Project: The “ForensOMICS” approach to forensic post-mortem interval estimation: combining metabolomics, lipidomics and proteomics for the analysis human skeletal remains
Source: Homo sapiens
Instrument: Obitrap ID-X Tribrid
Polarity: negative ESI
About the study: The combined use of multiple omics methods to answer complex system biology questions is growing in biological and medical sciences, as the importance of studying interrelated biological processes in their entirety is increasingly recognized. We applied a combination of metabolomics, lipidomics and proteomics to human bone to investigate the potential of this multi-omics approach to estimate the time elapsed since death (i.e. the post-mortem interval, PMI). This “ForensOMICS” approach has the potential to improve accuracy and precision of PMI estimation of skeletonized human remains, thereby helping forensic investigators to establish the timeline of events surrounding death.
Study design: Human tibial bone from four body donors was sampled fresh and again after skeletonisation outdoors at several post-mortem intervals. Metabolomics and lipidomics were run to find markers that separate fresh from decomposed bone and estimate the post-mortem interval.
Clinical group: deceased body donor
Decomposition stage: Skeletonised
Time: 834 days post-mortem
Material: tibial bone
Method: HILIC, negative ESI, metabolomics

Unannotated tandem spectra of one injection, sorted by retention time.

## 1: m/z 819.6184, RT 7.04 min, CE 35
TOP [50-100%]:
773.6135
HIGH [15-50%]:
530.4669, 548.4785
MID [4-15%]:
578.4875, 562.4921, 544.4824, 378.3723, 773.2757, 485.7274
LOW [0-4%]:
186.1237, 140.1791, 101.9977

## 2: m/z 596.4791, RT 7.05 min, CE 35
TOP [50-100%]:
378.2822, 411.3829, 523.0450, 501.0912, 431.8694, 99.0637, 207.8400, 234.8939, 244.1614, 458.1388, 295.3608, 99.8555, 94.8706

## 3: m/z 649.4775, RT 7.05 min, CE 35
TOP [50-100%]:
603.4914
HIGH [15-50%]:
584.8172, 395.3351, 293.8304, 613.3967, 119.8952, 201.9023, 308.3556, 83.8921

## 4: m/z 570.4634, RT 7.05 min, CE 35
TOP [50-100%]:
392.2346, 524.3315
HIGH [15-50%]:
391.2321, 480.2947
MID [4-15%]:
101.1369

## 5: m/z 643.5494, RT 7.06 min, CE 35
TOP [50-100%]:
597.3688, 465.2710, 507.3198
HIGH [15-50%]:
339.2770, 544.1821, 158.1753, 224.2629, 203.0408, 574.6688, 616.3021

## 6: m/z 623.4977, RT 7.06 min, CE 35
TOP [50-100%]:
577.4653, 551.9305, 225.0421, 376.7154, 173.9077, 100.9099, 520.7872, 269.8180, 334.7147, 82.0412, 580.1989

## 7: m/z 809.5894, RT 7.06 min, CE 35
TOP [50-100%]:
773.6139, 809.5896
HIGH [15-50%]:
763.6183, 763.4239, 530.4678
MID [4-15%]:
544.4825, 548.4770, 200.7940, 186.1237, 307.9542, 205.7767, 144.8543, 178.0931, 130.0239

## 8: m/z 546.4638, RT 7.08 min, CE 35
TOP [50-100%]:
500.3086, 486.0176, 314.9490
HIGH [15-50%]:
246.8571, 241.9254

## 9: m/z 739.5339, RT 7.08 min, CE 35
TOP [50-100%]:
236.1040, 221.1534, 293.1744, 475.2570, 525.8901, 365.8140
HIGH [15-50%]:
282.6889, 445.3346, 193.1792, 156.0361, 119.0319, 154.9075, 119.0506, 95.9780

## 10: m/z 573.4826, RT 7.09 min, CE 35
TOP [50-100%]:
103.9760, 73.9226, 94.9043, 182.0656, 333.9300

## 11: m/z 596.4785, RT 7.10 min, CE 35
TOP [50-100%]:
121.0821, 499.9260, 112.9849, 162.0056, 571.0803, 255.2354, 245.9554

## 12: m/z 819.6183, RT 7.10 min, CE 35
TOP [50-100%]:
773.6131
HIGH [15-50%]:
562.4926, 544.4828
MID [4-15%]:
548.4776, 530.4645, 592.5036, 288.7160, 446.1629, 274.1931, 423.4396
LOW [0-4%]:
411.2592, 116.0712, 176.9892, 97.9207

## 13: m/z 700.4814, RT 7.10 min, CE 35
TOP [50-100%]:
112.9858
HIGH [15-50%]:
522.3457
MID [4-15%]:
654.4439, 700.4809, 139.0071, 528.0607, 106.9405, 82.0822, 82.9214

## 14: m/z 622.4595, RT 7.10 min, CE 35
TOP [50-100%]:
622.4617
MID [4-15%]:
576.4613
LOW [0-4%]:
467.2437, 293.0124, 224.7950, 352.0209, 285.6834, 80.9619

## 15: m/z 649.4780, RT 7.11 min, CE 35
TOP [50-100%]:
603.4911
HIGH [15-50%]:
466.5453, 135.0213, 337.7575, 217.7606, 217.0868, 225.0411, 216.8177, 197.9005

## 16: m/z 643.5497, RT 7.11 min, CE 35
TOP [50-100%]:
597.3699, 507.3189
HIGH [15-50%]:
465.2707, 464.2719, 463.2719, 506.3220, 505.3188, 610.9823, 359.1388, 568.5236, 386.9302, 351.2804, 108.0062
MID [4-15%]:
379.9006

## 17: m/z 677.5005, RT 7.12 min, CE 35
TOP [50-100%]:
677.5006
LOW [0-4%]:
96.9594, 631.4867, 549.4586, 225.0060

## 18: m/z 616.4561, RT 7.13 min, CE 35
TOP [50-100%]:
480.2957, 570.3454
MID [4-15%]:
375.2379, 462.2854, 554.3134, 616.4558
LOW [0-4%]:
480.3356, 552.3370, 526.4644, 570.4500, 583.7915, 99.9244, 467.4246, 456.1829

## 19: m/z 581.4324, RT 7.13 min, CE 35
TOP [50-100%]:
581.4323
MID [4-15%]:
535.4741, 281.2467, 137.1310, 290.3221, 111.1369, 270.8104

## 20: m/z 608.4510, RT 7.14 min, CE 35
TOP [50-100%]:
562.4899, 428.2725, 270.7233, 481.2942, 518.6575, 476.9972, 605.8551, 172.1698, 318.0625, 82.8725, 111.1091

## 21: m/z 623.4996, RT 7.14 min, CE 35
TOP [50-100%]:
577.4636, 598.7372, 473.0807, 519.5953, 401.8089, 92.0535

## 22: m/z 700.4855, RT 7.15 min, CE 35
TOP [50-100%]:
112.9858
LOW [0-4%]:
654.4438, 522.3453

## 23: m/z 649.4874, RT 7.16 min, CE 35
TOP [50-100%]:
603.4905, 102.9563
HIGH [15-50%]:
402.1175, 297.7824, 478.4140, 432.7855, 445.2244

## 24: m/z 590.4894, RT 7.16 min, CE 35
TOP [50-100%]:
309.0686, 108.0808, 200.0552, 439.6611, 151.1087, 89.9827, 279.1974, 190.1467, 156.0842

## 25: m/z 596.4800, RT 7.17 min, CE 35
TOP [50-100%]:
173.4089
MID [4-15%]:
383.0147, 293.9554, 107.6737, 155.6297, 411.5920, 213.6446, 159.4183, 173.2948, 87.5999, 137.4429

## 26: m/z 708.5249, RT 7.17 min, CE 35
TOP [50-100%]:
673.8507, 232.1537, 465.4008, 155.8747, 311.0803, 212.0452, 184.1559

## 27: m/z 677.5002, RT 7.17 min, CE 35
TOP [50-100%]:
677.5005
MID [4-15%]:
96.9594
LOW [0-4%]:
631.4886, 606.5573, 649.0982, 227.0485, 126.0141, 310.9072, 158.8171, 350.2718, 232.2364

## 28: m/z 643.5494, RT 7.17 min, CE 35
TOP [50-100%]:
96.9595, 597.3704, 507.3210
HIGH [15-50%]:
465.2716, 96.9690
MID [4-15%]:
178.0529, 463.2744, 505.3164, 464.2770, 284.0392, 548.5188, 168.0768

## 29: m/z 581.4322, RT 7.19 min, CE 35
TOP [50-100%]:
581.4319
LOW [0-4%]:
535.4699, 281.2471, 158.8258, 213.1384, 255.2312, 285.9322, 115.0776

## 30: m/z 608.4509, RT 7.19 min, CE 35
TOP [50-100%]:
562.4901
HIGH [15-50%]:
279.2318, 280.2348, 282.2514, 281.2474

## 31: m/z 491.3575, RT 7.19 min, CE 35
TOP [50-100%]:
446.3539
HIGH [15-50%]:
332.2686, 100.9332, 323.8727, 124.8313, 290.9477, 146.1487

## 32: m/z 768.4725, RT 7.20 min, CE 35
TOP [50-100%]:
112.9849
HIGH [15-50%]:
180.9720
MID [4-15%]:
291.9835, 476.1320, 423.9782, 225.0200, 681.0987, 612.3212, 232.0988
LOW [0-4%]:
171.0584

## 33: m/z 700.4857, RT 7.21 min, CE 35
TOP [50-100%]:
112.9858
LOW [0-4%]:
522.3458, 654.4427

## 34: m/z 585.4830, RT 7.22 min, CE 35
TOP [50-100%]:
139.0066
HIGH [15-50%]:
585.4858, 183.0053, 147.1413, 93.9713

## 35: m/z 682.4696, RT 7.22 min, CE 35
TOP [50-100%]:
100.9329, 158.9744
HIGH [15-50%]:
115.9200
MID [4-15%]:
634.4910, 206.1599, 211.0328, 132.9224, 238.2800, 642.9292, 86.8792, 95.0863, 342.8928, 501.8688, 355.0323

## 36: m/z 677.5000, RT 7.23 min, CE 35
TOP [50-100%]:
677.5009
MID [4-15%]:
429.3468, 479.8120, 105.0951, 114.1325, 94.0278, 85.0690

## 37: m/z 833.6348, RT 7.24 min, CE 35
TOP [50-100%]:
787.6288
HIGH [15-50%]:
544.4819, 562.4924
MID [4-15%]:
592.5031, 411.2589, 530.4667, 126.9041, 186.1235
LOW [0-4%]:
787.4476, 168.1132, 548.4775, 116.0709, 392.3882, 461.4087

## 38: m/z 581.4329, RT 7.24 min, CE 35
TOP [50-100%]:
581.4322
LOW [0-4%]:
535.4710, 281.2479, 298.8850, 341.8661

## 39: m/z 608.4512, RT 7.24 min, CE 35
TOP [50-100%]:
337.1636, 338.1674, 608.4588, 562.4854, 292.1254, 486.2716
HIGH [15-50%]:
84.0086, 260.8067, 532.9004, 282.2503, 322.1952, 128.9137, 97.8946, 77.0135

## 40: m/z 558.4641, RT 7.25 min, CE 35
TOP [50-100%]:
558.4653, 533.0707, 123.1085, 496.0645, 217.1581, 461.3398, 258.9443, 261.9756, 233.8255, 159.9933, 123.0124, 181.9474

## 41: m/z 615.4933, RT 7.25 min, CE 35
TOP [50-100%]:
448.0098, 452.5370, 479.4288, 606.5688, 501.1527, 406.9462, 112.0130, 102.0295

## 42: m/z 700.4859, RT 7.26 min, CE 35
TOP [50-100%]:
112.9858
MID [4-15%]:
654.4440, 522.3441
LOW [0-4%]:
462.2895, 261.8951, 563.9284, 306.9002, 300.0533, 222.0329, 410.7202, 467.3842

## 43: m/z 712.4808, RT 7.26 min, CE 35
TOP [50-100%]:
158.9758, 100.9337
HIGH [15-50%]:
115.9206, 247.2812, 630.4852, 410.9595, 654.6324, 95.1225, 515.3909

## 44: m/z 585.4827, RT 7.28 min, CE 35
TOP [50-100%]:
139.0064
HIGH [15-50%]:
89.1092, 358.9858, 296.0733, 308.3176, 227.8670, 230.2910

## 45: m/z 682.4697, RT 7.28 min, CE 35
TOP [50-100%]:
158.9745, 100.9329, 115.9200
MID [4-15%]:
506.1523, 175.0164, 228.1036, 344.1249, 174.1657, 109.9317, 220.7543, 166.8112

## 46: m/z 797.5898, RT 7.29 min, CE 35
TOP [50-100%]:
754.5811
HIGH [15-50%]:
762.6179
MID [4-15%]:
537.4821, 574.5172, 286.2073, 244.7967, 219.8951, 157.0278, 364.4270, 198.8984, 360.9893, 177.9785, 190.0676, 129.1470

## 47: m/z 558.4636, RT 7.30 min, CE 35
TOP [50-100%]:
336.3972, 95.9130, 443.4146, 402.7731, 202.1861, 252.2488, 414.3866, 249.9739

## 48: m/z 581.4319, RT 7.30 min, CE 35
TOP [50-100%]:
581.4324
MID [4-15%]:
331.1611, 436.2726, 203.1976, 101.9970

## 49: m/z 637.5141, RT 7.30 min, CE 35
TOP [50-100%]:
112.9850, 552.4975
HIGH [15-50%]:
505.3198, 82.0994, 317.3660, 217.1734, 520.3350

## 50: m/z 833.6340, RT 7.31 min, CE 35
TOP [50-100%]:
787.6284
HIGH [15-50%]:
544.4816, 562.4922
MID [4-15%]:
592.5029, 548.4766, 530.4657, 168.1127, 411.2578
LOW [0-4%]:
186.1232, 130.0861, 392.3878, 787.4521, 461.4080

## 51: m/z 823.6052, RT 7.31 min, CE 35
TOP [50-100%]:
787.6289, 823.6049
HIGH [15-50%]:
544.4824, 562.4925
MID [4-15%]:
777.5352, 592.5065, 411.2598, 548.4769, 530.4637, 283.2197, 317.7425, 239.2736
LOW [0-4%]:
168.1131, 186.1232

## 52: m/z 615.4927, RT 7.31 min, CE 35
TOP [50-100%]:
173.4089
HIGH [15-50%]:
173.3999
MID [4-15%]:
233.3607, 98.8613, 206.0064, 210.7466, 155.5492, 98.8684, 171.4361

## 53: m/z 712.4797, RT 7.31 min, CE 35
TOP [50-100%]:
158.9758, 100.9337
HIGH [15-50%]:
115.9208, 304.9142, 529.1223
MID [4-15%]:
403.0868, 111.8737, 97.0341, 183.1744, 96.9620

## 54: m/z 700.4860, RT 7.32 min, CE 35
TOP [50-100%]:
112.9858
MID [4-15%]:
522.3443, 654.4474, 90.9829, 486.3541, 605.1096, 109.9297, 174.1549, 448.6789, 255.0114, 632.2615, 666.7667, 332.3438, 118.8357

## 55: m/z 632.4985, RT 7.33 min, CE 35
TOP [50-100%]:
588.4998
HIGH [15-50%]:
343.8787, 347.0484, 85.8908, 77.0174, 441.7231

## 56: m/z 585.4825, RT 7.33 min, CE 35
TOP [50-100%]:
139.0064
HIGH [15-50%]:
131.9554, 365.2185, 194.1931, 96.0245, 109.0133

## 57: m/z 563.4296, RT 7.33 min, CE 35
TOP [50-100%]:
563.4296
MID [4-15%]:
158.9745, 100.9331, 435.4858

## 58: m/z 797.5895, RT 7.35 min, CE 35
TOP [50-100%]:
754.5813
HIGH [15-50%]:
762.6144
MID [4-15%]:
519.4714, 574.5176, 440.2719, 474.3564, 363.2467, 312.7298, 213.7597, 288.2955, 162.8626
LOW [0-4%]:
88.1254

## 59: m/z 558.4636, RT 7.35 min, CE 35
TOP [50-100%]:
499.2611, 465.8859, 94.8844, 146.9722, 217.1681, 103.0767, 132.0754

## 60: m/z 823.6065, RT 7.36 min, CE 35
TOP [50-100%]:
787.6295, 823.6056
HIGH [15-50%]:
562.4930, 544.4828, 777.5344
MID [4-15%]:
533.0846, 225.0458, 183.2236, 134.9124, 91.8905, 102.0359, 101.8880, 91.0678

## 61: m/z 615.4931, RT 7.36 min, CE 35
TOP [50-100%]:
313.2313, 379.7040, 467.9163, 77.0007, 97.9451

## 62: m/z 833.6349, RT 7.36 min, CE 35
TOP [50-100%]:
787.6296
HIGH [15-50%]:
562.4929, 544.4836
MID [4-15%]:
592.5031, 126.9042, 168.1134, 655.5500, 787.4479, 548.4776, 130.0868, 411.2591
LOW [0-4%]:
574.5064, 186.1240, 266.8783

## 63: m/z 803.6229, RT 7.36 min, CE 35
TOP [50-100%]:
757.6141
HIGH [15-50%]:
661.2294, 613.4843, 247.7885, 264.8166, 154.0468, 190.2199, 132.8332

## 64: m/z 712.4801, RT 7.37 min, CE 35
TOP [50-100%]:
100.9334, 158.9764, 320.1382, 304.9138, 594.6800, 272.2889, 160.9719, 359.3524, 174.9562, 176.0789

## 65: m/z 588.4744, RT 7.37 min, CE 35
TOP [50-100%]:
552.4981, 248.9598, 248.8981, 112.9847, 384.8738, 404.7645, 588.4719, 559.7260, 485.4190, 98.0388, 259.2558

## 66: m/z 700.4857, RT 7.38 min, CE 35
TOP [50-100%]:
267.2339, 255.2333
HIGH [15-50%]:
154.8025, 451.8969, 175.8860, 115.0704, 216.2169, 89.9907, 161.8386, 104.9694, 224.9425, 101.8531, 97.1180, 129.9140

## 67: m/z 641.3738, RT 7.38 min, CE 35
TOP [50-100%]:
597.3696, 465.2711, 507.3182
HIGH [15-50%]:
463.2748, 408.4866, 268.9027, 92.9869, 91.8576, 83.9489, 514.0443, 114.9586, 454.4285, 320.3550, 212.2561

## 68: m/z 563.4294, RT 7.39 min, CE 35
TOP [50-100%]:
563.4292
MID [4-15%]:
293.1377, 249.1483
LOW [0-4%]:
164.0835, 86.9051, 100.9328, 244.8453, 201.0731, 195.0644, 243.7207, 192.0774, 387.1307, 228.0251, 244.1283

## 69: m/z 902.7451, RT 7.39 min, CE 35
TOP [50-100%]:
96.9593
HIGH [15-50%]:
519.8748, 677.9018, 223.1182, 310.9798, 445.1572, 276.2700, 187.2368, 191.0846, 175.1589, 142.9189, 121.0740, 140.1718, 110.0204

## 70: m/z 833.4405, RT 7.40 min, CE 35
TOP [50-100%]:
833.4399
HIGH [15-50%]:
787.6298, 126.9041
MID [4-15%]:
544.4827, 562.4930
LOW [0-4%]:
787.4467, 592.5060, 404.8339, 626.6134, 401.9978, 358.4071, 451.3897, 120.8595, 135.8518

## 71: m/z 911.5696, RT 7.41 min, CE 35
TOP [50-100%]:
112.9851, 878.2336, 453.8106, 549.8191, 344.1105, 486.8968, 405.3375
HIGH [15-50%]:
163.1322, 145.1832, 148.1283, 97.9216, 97.8676, 100.8881

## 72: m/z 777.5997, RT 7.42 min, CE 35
TOP [50-100%]:
255.2317, 718.5347, 718.5854
HIGH [15-50%]:
168.0421, 374.7461, 510.4014, 166.0579, 580.3116, 209.0196
MID [4-15%]:
348.0404, 464.6664, 177.0162, 127.8265, 112.1144

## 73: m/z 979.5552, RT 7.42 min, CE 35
TOP [50-100%]:
112.9850, 927.3010, 619.6343
HIGH [15-50%]:
224.1937, 217.1115, 658.9044, 299.1094, 242.8165, 220.9815, 194.9971, 118.1043

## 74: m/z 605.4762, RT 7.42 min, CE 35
TOP [50-100%]:
158.9745, 100.9330, 115.9199, 605.4767
HIGH [15-50%]:
559.4739, 580.0710, 331.2628, 276.2381, 580.6110

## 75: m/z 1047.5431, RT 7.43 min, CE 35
TOP [50-100%]:
112.9851, 894.9769, 722.3530, 189.0466, 790.3380, 778.8702, 361.2583, 193.7862, 214.7698, 136.9259

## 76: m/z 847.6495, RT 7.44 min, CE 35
TOP [50-100%]:
801.6443
HIGH [15-50%]:
562.4927, 544.4825, 592.5032
MID [4-15%]:
130.0865, 168.1132, 425.2747, 392.3888, 186.1236
LOW [0-4%]:
312.2642, 461.4083, 89.0737

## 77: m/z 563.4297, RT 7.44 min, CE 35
TOP [50-100%]:
563.4297
MID [4-15%]:
519.7854, 129.8929, 288.7807, 201.2318, 264.0504, 121.1148, 83.9069

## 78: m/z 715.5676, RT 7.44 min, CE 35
TOP [50-100%]:
715.5710, 286.1833, 647.8982, 613.5205, 619.9248, 103.9499, 247.1923, 209.9831, 426.9331

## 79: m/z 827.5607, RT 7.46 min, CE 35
TOP [50-100%]:
96.9594, 387.7906, 412.0099, 252.7866, 224.9570, 236.0487, 149.1492, 115.9202
HIGH [15-50%]:
101.0492, 98.9238

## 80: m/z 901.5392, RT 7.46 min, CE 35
TOP [50-100%]:
337.9585, 604.9357, 656.8423, 715.5748, 302.7377, 377.8735, 459.8493, 204.2067, 192.8050, 102.9561, 112.9848, 135.0925, 106.1398
HIGH [15-50%]:
97.9270

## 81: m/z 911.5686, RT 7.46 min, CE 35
TOP [50-100%]:
112.9849, 715.5720
HIGH [15-50%]:
897.3453, 399.0674, 165.0401, 184.2359, 133.0861
MID [4-15%]:
112.0763, 113.8932

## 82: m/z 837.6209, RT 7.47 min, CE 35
TOP [50-100%]:
802.6482
HIGH [15-50%]:
545.4854, 563.4960
MID [4-15%]:
544.4823, 130.0865, 562.4905, 593.5071, 760.4837, 186.1239, 168.1136, 321.0279, 782.5628, 403.2920, 330.9879

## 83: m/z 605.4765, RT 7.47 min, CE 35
TOP [50-100%]:
605.4772, 559.4720
HIGH [15-50%]:
100.9330, 158.9748, 497.4341
MID [4-15%]:
115.9200, 509.4348, 547.5840, 156.9240, 77.9087, 599.8076, 364.3495, 76.1036

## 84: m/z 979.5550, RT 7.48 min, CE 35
TOP [50-100%]:
112.9850, 441.1833, 558.3661, 287.9757, 909.6840, 629.5404, 870.2106, 359.8841, 208.7632, 283.8918, 142.8785, 114.0373

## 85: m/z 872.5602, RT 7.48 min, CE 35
TOP [50-100%]:
112.9849, 577.0057, 782.6997, 614.0811, 796.2535, 654.1640, 418.8681, 467.5330, 354.1408, 609.8140, 212.2291, 187.0856
HIGH [15-50%]:
118.1544, 112.8458

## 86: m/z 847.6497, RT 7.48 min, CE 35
TOP [50-100%]:
801.6446
HIGH [15-50%]:
544.4830, 562.4930, 592.5034
MID [4-15%]:
168.1132, 130.0865, 425.2746, 392.3879, 186.1238
LOW [0-4%]:
461.4093, 199.1806, 312.2642

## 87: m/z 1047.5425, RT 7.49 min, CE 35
TOP [50-100%]:
913.3589, 675.6802, 228.0507, 923.0115, 967.7910, 112.9849, 136.0473, 133.9252, 122.0489
HIGH [15-50%]:
102.1402

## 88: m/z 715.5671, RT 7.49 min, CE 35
TOP [50-100%]:
579.3563, 121.1620, 356.7392, 700.3270, 410.1930, 262.9814, 172.9632, 383.7657

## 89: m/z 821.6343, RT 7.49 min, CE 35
TOP [50-100%]:
775.6290, 518.4669
HIGH [15-50%]:
536.4776, 566.4879
MID [4-15%]:
168.1129, 186.1233, 130.0865, 366.3729, 425.2757, 112.9849, 771.5736
LOW [0-4%]:
435.3940, 498.2339, 225.1605

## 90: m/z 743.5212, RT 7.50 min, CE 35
TOP [50-100%]:
697.3846, 269.1338, 608.4415, 586.5097, 539.7283, 417.1998
HIGH [15-50%]:
257.7867, 130.0578, 120.9229, 120.0781, 85.0103

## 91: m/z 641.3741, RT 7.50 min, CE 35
TOP [50-100%]:
597.3693, 507.3207, 465.2713
HIGH [15-50%]:
464.2754, 194.1053, 375.8108, 463.2742, 193.1991, 85.8833, 164.0850, 188.1772, 164.2047, 90.0165
